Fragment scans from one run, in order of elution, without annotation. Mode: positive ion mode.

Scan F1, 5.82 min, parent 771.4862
123.0923	8
147.0926	9
157.0787	16
159.0941	11
161.1116	9
171.0959	42
173.1111	20
185.1124	15
197.1149	11
211.1310	11
225.1466	14
265.1817	13
267.1967	100
268.2004	18
269.2118	36
285.2090	14
301.2042	12
331.2116	11
385.2314	17
387.2411	8
403.2395	9
461.2611	16
651.4385	8
653.4684	13
671.4898	33
672.4911	13
769.4712	24
771.4874	13

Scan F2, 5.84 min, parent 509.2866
147.0927	2
159.0957	2
163.0160	4
191.0145	100
192.0184	11
193.0294	9
209.0266	57
210.0298	6
223.0432	42
224.0465	8
233.0657	8
235.0798	5
363.1520	9
375.1509	3
441.2378	2
447.2496	2
459.2492	9
460.2519	2
463.2412	4
469.2907	9
477.2595	9
478.2597	3
507.3422	3
507.3943	3
509.2893	6

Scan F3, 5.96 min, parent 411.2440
69.0378	20
93.0414	21
107.0584	27
119.0589	26
121.0751	18
131.0612	16
135.0910	23
140.9938	21
145.0791	32
157.0790	36
159.0959	25
161.1097	20
169.0796	20
173.0752	65
185.1129	21
197.1131	27
209.1126	20
211.1312	26
237.1493	17
238.1508	22
255.1599	17
267.1586	21
333.2295	27
363.2935	19
391.2889	35
409.2518	33
409.2999	34
411.2431	100

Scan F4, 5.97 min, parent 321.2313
81.0395	2
93.0407	3
95.0565	7
105.0428	2
107.0583	4
109.0373	8
109.0745	4
119.0595	3
121.0750	2
123.0550	21
133.0753	3
135.0564	6
137.0718	3
145.0782	2
149.0732	2
161.1098	2
179.1227	100
180.1260	9
191.1241	3
193.1393	5
205.1405	3
265.1654	9
303.2202	5
321.2306	31

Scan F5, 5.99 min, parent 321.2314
95.0564	3
109.0376	10
123.0548	35
124.0584	2
135.0568	6
137.0721	2
179.1227	100
180.1263	9
193.1399	2
265.1659	12
266.1687	2
303.2196	3
321.2315	22

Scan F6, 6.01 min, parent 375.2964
83.0561	5
95.0581	4
107.0582	4
109.0732	5
123.0904	5
135.0917	6
145.0779	4
147.0924	4
157.0787	26
159.0944	12
169.0766	5
182.0878	5
183.0970	8
195.0967	9
197.1136	8
209.1142	8
210.1208	4
211.1306	6
221.1161	6
223.1310	8
225.1445	8
234.1225	6
235.1300	20
236.1383	6
249.1487	36
250.1561	37
251.1640	12
375.2960	100

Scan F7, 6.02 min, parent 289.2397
79.0233	15
81.0394	30
91.0248	17
93.0407	67
95.0566	59
105.0422	18
107.0581	85
109.0737	41
119.0594	16
121.0751	30
123.0911	65
133.0766	22
135.0923	95
136.0954	7
137.1082	30
145.0776	9
147.0934	25
149.1094	100
150.1127	9
159.0951	8
161.1109	17
163.1261	10
173.1111	7
175.1273	12
187.1287	7
189.1439	10
201.1453	8
271.2284	10

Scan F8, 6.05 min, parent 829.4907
425.2246	5
427.2381	2
443.2351	100
444.2389	27
445.2414	4
829.4904	17

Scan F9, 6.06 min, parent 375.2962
109.0745	9
135.0927	8
155.0604	7
157.0785	36
159.0919	11
169.0806	7
183.0949	8
195.0970	17
197.1157	19
207.0999	9
208.1088	6
209.1130	24
211.1290	10
221.1147	9
223.1301	23
225.1437	7
233.1136	7
234.1248	9
235.1320	36
236.1349	15
247.1342	6
249.1483	50
250.1570	60
251.1626	31
252.1662	6
291.1972	7
373.2239	8
375.2957	100

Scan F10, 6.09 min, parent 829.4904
173.1123	9
184.0534	23
267.1973	14
269.2120	26
287.2229	8
387.2435	11
407.2130	30
409.2274	48
410.2315	13
423.2091	15
425.2235	100
426.2283	32
427.2379	90
428.2426	18
429.2537	14
441.2193	16
443.2357	50
444.2422	10
445.2435	8
637.4806	9
728.5525	11
809.4686	10
811.4807	9
813.4973	8
826.4739	8
826.5396	9
827.4778	46
829.4875	43

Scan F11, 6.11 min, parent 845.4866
173.1099	3
184.0545	7
267.1970	7
268.2002	3
269.2111	5
285.2094	3
325.2009	3
387.2453	3
407.2129	8
408.2163	3
409.2255	5
415.2040	7
423.2102	7
425.2240	29
426.2293	9
427.2383	12
441.2184	11
442.2208	5
443.2352	100
444.2394	25
445.2446	7
457.2149	4
459.2293	8
748.5306	4
827.4734	5
842.4609	3
843.4716	16
845.4818	30

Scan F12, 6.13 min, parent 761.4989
95.0570	5
109.0739	7
149.1103	8
154.9880	5
155.0842	5
179.1211	5
209.1344	9
263.2230	11
265.1676	5
277.2018	16
321.2318	23
337.2635	11
349.1331	9
425.2256	5
443.2343	19
444.2388	6
491.3693	100
492.3731	37
493.3766	7
531.4028	15
532.4050	7
545.4175	84
546.4219	38
547.4240	7
613.4822	47
614.4884	20
615.4904	5
759.4464	9

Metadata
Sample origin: Collybia cookei
Instrument: impact HD
Extract: methanol
Setting: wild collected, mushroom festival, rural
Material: mushroom fruiting body tissue
Project: Mount Pisgah Mushrooms 2019 Samples
